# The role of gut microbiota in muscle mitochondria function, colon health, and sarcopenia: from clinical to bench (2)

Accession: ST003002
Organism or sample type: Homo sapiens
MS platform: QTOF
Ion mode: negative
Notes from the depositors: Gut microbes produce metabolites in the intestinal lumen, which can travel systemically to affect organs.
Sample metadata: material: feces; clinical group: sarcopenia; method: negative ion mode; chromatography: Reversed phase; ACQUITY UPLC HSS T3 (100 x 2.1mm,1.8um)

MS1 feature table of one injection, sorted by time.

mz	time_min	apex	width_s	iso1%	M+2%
419.207	6.25	3.7e2	3	-	-
279.159	6.26	5.0e2	2	-	-
197.904	6.26	4.8e2	9	-	-
315.132	6.26	4.3e2	3	-	-
571.328	6.26	4.3e2	8	-	-
210.950	6.26	4.2e2	4	-	-
211.946	6.26	3.7e2	6	-	-
119.947	6.26	3.2e2	3	-	-
259.816	6.27	1.3e3	16	-	-
467.299	6.27	1.1e3	4	-	-
222.952	6.27	1.0e3	14	-	-
192.958	6.27	7.5e2	7	-	-
311.092	6.27	4.4e2	3	-	-
198.907	6.27	4.1e2	4	-	-
499.916	6.27	2.5e2	5	-	-
248.097	6.27	1.0e3	3	-	-
258.818	6.27	3.5e2	5	-	-
465.320	6.27	2.5e2	2	-	-
573.343	6.28	3.0e2	2	-	-
364.938	6.28	2.3e2	5	-	-
342.174	6.29	9.0e2	3	-	-
427.178	6.30	1.4e3	3	27	-
554.346	6.30	9.3e2	2	-	-
525.212	6.30	8.9e2	6	34	-
411.238	6.30	7.0e2	12	-	-
875.496	6.31	5.9e2	3	-	-
643.395	6.31	5.7e2	3	-	-
548.369	6.31	4.7e2	2	-	-
255.143	6.31	4.3e2	3	-	-
554.203	6.31	4.1e2	6	-	-
341.196	6.31	3.3e2	4	-	-
463.222	6.32	1.6e3	5	31	-
478.316	6.32	1.5e3	3	28	-
530.128	6.32	1.4e3	4	30	66
670.415	6.32	5.8e2	3	-	-
455.263	6.32	5.4e2	22	-	-
912.475	6.32	4.5e2	4	-	-
548.169	6.32	4.1e2	2	-	-
1013.690	6.32	3.6e2	2	-	-
563.252	6.32	3.4e2	5	-	-
566.227	6.32	3.2e2	5	-	-
505.189	6.32	3.0e2	3	-	-
520.908	6.32	2.6e2	3	-	-
567.107	6.32	9.1e2	6	-	-
488.269	6.32	3.1e2	6	-	-
505.326	6.33	1.7e3	3	-	-
481.279	6.33	4.4e2	10	-	-
224.826	6.33	4.0e2	31	-	-
415.215	6.34	1.1e3	4	26	-
570.100	6.34	7.7e2	6	-	-
329.232	6.34	6.6e2	4	-	-
542.183	6.34	3.2e2	4	-	-
437.253	6.34	2.8e2	7	-	-
555.332	6.34	2.7e2	4	-	-
487.265	6.35	9.7e2	5	-	-
464.301	6.35	5.7e2	3	-	-
415.269	6.35	3.6e2	6	-	-
983.990	6.35	3.3e2	51	-	-
607.419	6.35	3.2e2	4	-	-
392.227	6.35	2.6e2	5	-	-
833.516	6.36	1.4e3	5	54	-
606.318	6.36	7.7e2	3	-	-
589.301	6.36	5.7e2	39	-	-
415.142	6.36	5.2e2	3	-	-
369.169	6.36	4.2e2	7	-	-
553.223	6.36	3.8e2	5	-	-
587.174	6.36	3.7e2	5	-	-
608.316	6.36	3.0e2	2	-	-
633.336	6.37	8.4e2	3	-	-
501.250	6.37	7.2e2	6	40	-
569.313	6.37	5.5e2	7	-	-
493.314	6.37	5.0e2	22	-	-
343.212	6.37	4.1e2	7	-	-
511.325	6.37	3.4e2	11	-	-
1042.587	6.37	3.1e2	2	-	-
800.440	6.37	1.1e3	3	47	-
773.422	6.37	6.4e2	3	-	-
524.339	6.37	5.5e2	3	-	-
737.445	6.37	4.5e2	2	-	-
469.314	6.37	2.7e2	5	-	-
553.319	6.38	1.1e3	5	47	-
513.287	6.38	6.8e2	8	-	-
463.305	6.38	3.7e2	2	-	-
525.338	6.38	3.3e2	2	-	-
552.353	6.38	3.2e2	2	-	-
413.253	6.38	3.1e2	5	-	-
587.323	6.39	6.1e2	5	-	-
373.169	6.39	3.5e2	7	-	-
171.103	6.39	2.7e2	3	-	-
466.243	6.40	9.0e2	4	-	-
470.272	6.40	4.9e2	10	-	-
943.488	6.41	1.3e3	3	57	-
327.217	6.41	7.0e2	4	-	-
585.308	6.41	6.1e2	7	-	-
591.190	6.41	6.1e2	5	-	-
879.522	6.41	4.2e2	2	-	-
556.218	6.42	1.8e3	6	29	-
439.225	6.42	1.4e3	4	26	-
965.470	6.42	1.4e3	3	51	-
316.134	6.42	3.5e2	10	-	-
981.444	6.42	3.3e2	2	-	-
211.000	6.42	2.7e2	6	-	-
875.495	6.42	1.2e3	3	57	-
572.184	6.42	8.2e2	5	-	-
566.089	6.42	8.1e2	3	-	-
569.205	6.42	7.9e2	11	-	-
564.090	6.42	6.8e2	3	-	-
529.198	6.43	4.3e2	4	-	-
258.819	6.43	2.7e2	5	-	-
587.285	6.44	1.6e3	7	42	-
527.266	6.44	3.6e2	14	-	-
554.347	6.45	7.0e2	5	-	-
317.149	6.45	6.9e2	8	-	-
285.124	6.45	4.3e2	7	-	-
571.329	6.45	3.6e2	4	-	-
220.845	6.46	3.6e2	16	-	-
449.290	6.46	3.4e2	3	-	-
256.822	6.46	3.3e2	10	-	-
603.280	6.47	4.6e2	7	-	-
222.830	6.47	4.5e2	5	-	-
241.144	6.47	4.3e2	20	-	-
485.305	6.47	3.5e2	4	-	-
555.348	6.47	3.6e2	3	-	-
415.215	6.48	5.4e2	3	-	-
198.907	6.48	4.8e2	30	-	-
552.306	6.48	3.3e2	7	-	-
416.197	6.49	5.0e2	4	-	-
365.196	6.49	3.0e2	6	-	-
529.281	6.50	1.1e3	5	-	-
597.233	6.50	5.1e2	2	-	-
329.232	6.50	5.0e2	18	-	-
408.282	6.50	2.9e2	4	-	-
505.327	6.51	7.6e2	4	-	-
192.958	6.52	7.5e2	25	-	-
509.346	6.52	2.8e2	4	-	-
141.128	6.52	7.0e2	36	-	-
195.933	6.52	5.8e2	26	-	-
491.207	6.52	3.2e2	6	-	-
211.947	6.53	4.4e2	16	-	-
565.280	6.54	3.5e2	8	-	-
153.869	6.54	3.1e2	12	-	-
166.865	6.54	2.7e2	6	-	-
519.339	6.55	6.6e2	3	-	-
203.832	6.55	4.7e2	28	-	-
572.326	6.55	2.8e2	4	-	-
291.160	6.56	7.1e2	2	-	-
315.180	6.57	8.9e2	3	-	-
418.262	6.57	6.2e2	6	-	-
197.118	6.57	5.8e2	2	-	-
110.984	6.57	3.1e2	11	-	-
315.128	6.57	2.7e2	5	-	-
634.888	6.57	2.7e2	9	-	-
299.165	6.57	1.6e3	3	-	-
362.160	6.57	1.4e3	3	-	-
335.141	6.57	6.0e2	3	-	-
550.318	6.57	5.8e2	4	-	-
119.947	6.57	2.9e2	5	-	-
342.228	6.58	4.1e2	4	-	-
983.989	6.58	4.0e2	8	-	-
369.173	6.59	1.3e3	7	26	-
327.217	6.59	3.9e2	5	-	-
515.300	6.59	3.3e2	3	-	-
461.289	6.60	3.4e2	3	-	-
241.144	6.60	3.1e2	16	-	-
211.000	6.60	3.0e2	5	-	-
397.204	6.61	1.6e3	5	33	-
489.282	6.61	4.4e2	2	-	-
201.025	6.61	4.3e2	28	-	-
465.237	6.61	3.5e2	3	-	-
523.235	6.61	3.3e2	2	-	-
376.211	6.62	7.6e2	3	-	-
485.220	6.63	1.0e3	5	-	-
298.144	6.63	3.6e2	2	-	-
202.153	6.64	6.9e2	26	-	-
491.207	6.64	4.1e2	3	-	-
499.915	6.64	2.8e2	4	-	-
449.289	6.65	4.3e2	8	-	-
257.176	6.65	3.5e2	6	-	-
316.134	6.65	2.5e2	4	-	-
591.188	6.66	3.1e2	3	-	-
677.352	6.67	1.4e3	3	38	-
557.221	6.67	3.1e2	5	-	-
520.908	6.67	3.1e2	11	-	-
506.310	6.67	1.8e3	3	36	-
389.269	6.67	5.9e2	4	-	-
500.321	6.68	1.2e3	3	-	-
224.028	6.68	9.8e2	3	-	-
992.573	6.68	8.4e2	2	58	-
909.572	6.68	7.5e2	2	-	-
572.184	6.68	3.9e2	5	-	-
565.281	6.68	3.0e2	4	-	-
485.308	6.68	2.6e2	3	-	-
663.372	6.69	5.8e2	3	-	-
225.026	6.69	5.7e2	2	-	-
554.335	6.69	5.2e2	3	-	-
569.207	6.69	3.7e2	5	-	-
153.868	6.70	3.1e2	14	-	-
585.308	6.71	5.1e2	5	-	-
361.139	6.71	3.7e2	2	-	-
298.144	6.72	8.2e2	3	-	-
643.395	6.72	7.9e2	3	-	-
670.414	6.72	7.4e2	3	-	-
316.133	6.72	3.3e2	8	-	-
143.108	6.72	1.8e3	25	-	-
667.440	6.72	1.2e3	3	39	-
243.159	6.72	1.0e3	4	-	-
343.129	6.72	6.7e2	3	-	-
417.321	6.73	9.2e2	26	-	-
211.946	6.73	5.8e2	9	-	-
572.329	6.73	3.7e2	6	-	-
469.313	6.73	3.1e2	5	-	-
211.000	6.74	3.2e2	6	-	-
393.276	6.76	4.5e2	34	-	-
210.950	6.77	5.3e2	26	-	-
259.190	6.77	5.1e2	4	-	-
222.831	6.77	3.6e2	10	-	-
225.926	6.77	1.3e3	33	-	-
498.288	6.77	8.6e2	4	43	-
185.119	6.77	2.9e2	4	-	-
538.319	6.78	8.4e2	3	-	-
555.326	6.78	4.4e2	2	-	-
569.312	6.78	3.1e2	11	-	-
571.328	6.79	8.6e2	6	44	-
397.258	6.79	3.6e2	11	-	-
520.909	6.79	2.9e2	3	-	-
241.793	6.80	4.6e2	39	-	-
567.298	6.80	3.4e2	11	-	-
315.194	6.80	3.3e2	2	-	-
119.947	6.81	3.7e2	7	-	-
110.984	6.81	3.3e2	5	-	-
256.821	6.81	2.7e2	4	-	-
511.272	6.81	7.1e2	6	-	-
269.248	6.81	2.8e2	9	-	-
157.123	6.82	1.0e3	9	-	-
227.165	6.82	4.9e2	21	-	-
983.989	6.82	3.6e2	188	-	-
565.279	6.82	3.1e2	2	-	-
224.827	6.82	2.8e2	9	-	-
220.845	6.83	2.7e2	8	-	-
215.165	6.84	1.8e3	11	-	-
213.149	6.84	8.2e2	31	-	-
554.202	6.84	7.7e2	5	-	-
551.303	6.85	1.1e3	5	44	-
425.199	6.85	6.4e2	5	-	-
951.503	6.86	1.0e3	2	61	-
978.524	6.86	8.0e2	2	-	-
329.232	6.86	8.0e2	3	-	-
975.550	6.86	7.3e2	2	-	-
506.310	6.86	1.0e3	4	-	-
532.143	6.87	9.6e2	6	35	-
527.228	6.87	7.2e2	6	-	-
115.921	6.87	6.8e2	6	-	-
145.865	6.87	5.8e2	13	-	-
481.279	6.87	4.5e2	30	-	-
550.183	6.87	3.2e2	4	-	-
513.341	6.87	3.2e2	9	-	-
493.316	6.87	3.2e2	5	-	-
529.281	6.87	3.1e2	3	-	-
393.227	6.87	3.0e2	3	-	-
634.887	6.87	2.7e2	10	-	-
875.495	6.88	1.6e3	3	48	-
777.458	6.88	9.9e2	3	-	-
218.877	6.88	8.4e2	5	-	-
811.534	6.88	7.3e2	2	-	-
357.174	6.88	4.8e2	3	-	-
528.279	6.88	4.0e2	4	-	-
189.861	6.88	3.4e2	3	-	-
521.271	6.89	1.2e3	5	29	-
505.248	6.89	8.1e2	5	45	-
899.493	6.89	7.9e2	3	57	-
491.208	6.89	7.4e2	4	-	-
835.530	6.89	5.5e2	3	50	-
505.189	6.89	5.2e2	2	-	-
493.308	6.89	3.5e2	4	-	-
161.914	6.89	3.2e2	4	-	-
589.189	6.90	9.7e2	4	-	-
437.289	6.90	4.5e2	3	-	-
377.199	6.90	3.2e2	3	-	-
499.289	6.90	3.0e2	5	-	-
537.338	6.90	2.4e2	5	-	-
172.884	6.91	5.8e2	14	-	-
555.239	6.91	5.0e2	4	-	-
552.125	6.91	4.7e2	5	-	-
413.253	6.91	4.2e2	9	-	-
311.185	6.91	5.7e2	3	-	-
901.506	6.91	5.1e2	4	-	-
916.507	6.91	5.1e2	5	-	-
554.122	6.91	4.8e2	4	-	-
335.186	6.92	7.8e2	4	-	-
572.116	6.92	7.6e2	5	-	-
427.261	6.92	7.4e2	6	-	-
534.141	6.92	5.9e2	6	-	-
451.305	6.92	5.8e2	7	-	-
491.299	6.92	4.8e2	19	-	-
141.128	6.92	3.2e2	5	-	-
554.202	6.93	3.6e2	2	-	-
435.310	6.93	3.2e2	2	-	-
364.938	6.93	2.7e2	7	-	-
465.238	6.94	8.0e2	4	-	-
489.282	6.94	7.3e2	3	-	-
503.266	6.94	5.3e2	6	-	-
187.134	6.94	5.3e2	6	-	-
429.257	6.94	3.0e2	4	-	-
499.916	6.95	2.9e2	17	-	-
448.306	6.96	1.8e3	3	23	-
490.352	6.96	5.6e2	2	-	-
243.790	6.96	2.9e2	4	-	-
528.316	6.96	9.2e2	4	46	-
501.297	6.96	6.2e2	4	-	-
98.957	6.96	4.6e2	29	-	-
201.025	6.96	4.3e2	6	-	-
134.869	6.96	3.2e2	6	-	-
221.843	6.97	1.3e3	9	-	-
937.567	6.97	8.2e2	3	-	-
417.321	6.97	7.7e2	8	-	-
192.958	6.97	5.8e2	6	-	-
227.165	6.97	4.5e2	9	-	-
377.233	6.97	4.3e2	3	-	-
201.802	6.98	7.5e2	63	-	-
965.470	6.98	6.4e2	5	56	-
943.488	6.98	5.5e2	4	-	-
572.184	6.98	4.7e2	5	-	-
155.865	6.98	3.7e2	6	-	-
195.933	6.99	5.4e2	6	-	-
473.122	6.99	4.9e2	4	-	-
509.193	6.99	4.5e2	9	-	-
223.840	6.99	2.5e2	3	-	-
569.208	7.00	4.0e2	6	-	-
143.108	7.01	7.7e2	5	-	-
259.816	7.01	7.5e2	7	-	-
533.358	7.01	5.1e2	3	-	-
591.187	7.01	4.2e2	11	-	-
171.139	7.01	3.9e2	6	-	-
198.907	7.01	2.8e2	5	-	-
269.248	7.01	2.5e2	5	-	-
492.331	7.01	1.1e3	3	-	-
548.284	7.01	8.2e2	3	39	-
521.266	7.01	4.3e2	3	-	-
399.273	7.01	3.2e2	2	-	-
646.130	7.01	2.9e2	2	-	-
141.017	7.03	5.2e2	10	-	-
194.928	7.03	3.4e2	7	-	-
498.288	7.04	7.7e2	4	-	-
978.523	7.04	6.7e2	2	-	-
521.345	7.04	3.2e2	6	-	-
843.508	7.05	9.6e2	2	-	-
951.504	7.05	6.7e2	2	47	-
819.463	7.06	1.2e3	3	41	41
846.482	7.06	9.4e2	3	43	-
627.363	7.06	8.4e2	3	69	-
481.279	7.06	3.5e2	3	-	-
243.790	7.06	3.1e2	5	-	-
437.253	7.06	4.6e2	34	-	-
515.302	7.06	4.5e2	18	-	-
411.237	7.06	3.8e2	3	-	-
499.291	7.06	3.5e2	2	-	-
463.270	7.06	2.6e2	2	-	-
449.243	7.07	1.4e3	4	34	-
483.294	7.07	8.3e2	6	-	-
509.310	7.07	7.6e2	26	-	-
439.269	7.07	7.3e2	17	-	-
843.632	7.07	6.6e2	4	-	-
573.194	7.07	6.3e2	5	-	-
555.222	7.07	6.2e2	5	-	-
410.230	7.07	5.4e2	5	-	-
469.315	7.07	5.3e2	36	-	-
513.340	7.07	3.4e2	15	-	-
575.192	7.07	3.2e2	3	-	-
556.317	7.07	3.2e2	3	-	-
479.297	7.07	2.7e2	2	-	-
805.557	7.08	1.6e3	3	44	-
556.120	7.08	8.6e2	5	-	-
511.233	7.08	7.4e2	4	-	-
465.285	7.08	5.4e2	17	-	-
485.221	7.08	5.3e2	5	-	-
607.456	7.08	5.1e2	4	-	-
884.516	7.08	4.7e2	2	-	-
488.276	7.08	4.5e2	4	-	-
161.914	7.08	3.6e2	4	-	-
317.149	7.08	2.6e2	4	-	-
514.336	7.09	1.0e3	7	-	-
487.317	7.09	8.9e2	8	-	-
537.338	7.09	4.4e2	22	-	-
512.325	7.09	3.9e2	11	-	-
576.188	7.09	3.9e2	2	-	-
549.274	7.09	3.7e2	4	-	-
487.271	7.11	1.0e3	5	-	-
539.245	7.11	4.2e2	4	-	-
476.337	7.11	4.1e2	2	-	-
571.329	7.11	1.5e3	5	37	-
473.287	7.11	7.9e2	6	-	-
110.984	7.11	4.2e2	16	-	-
507.294	7.12	3.0e2	6	-	-
325.201	7.12	2.6e2	3	-	-
489.313	7.13	4.6e2	7	-	-
488.321	7.13	3.5e2	4	-	-
364.938	7.13	2.8e2	5	-	-
511.361	7.14	7.7e2	4	-	-
417.263	7.14	5.2e2	3	-	-
313.238	7.14	4.5e2	7	-	-
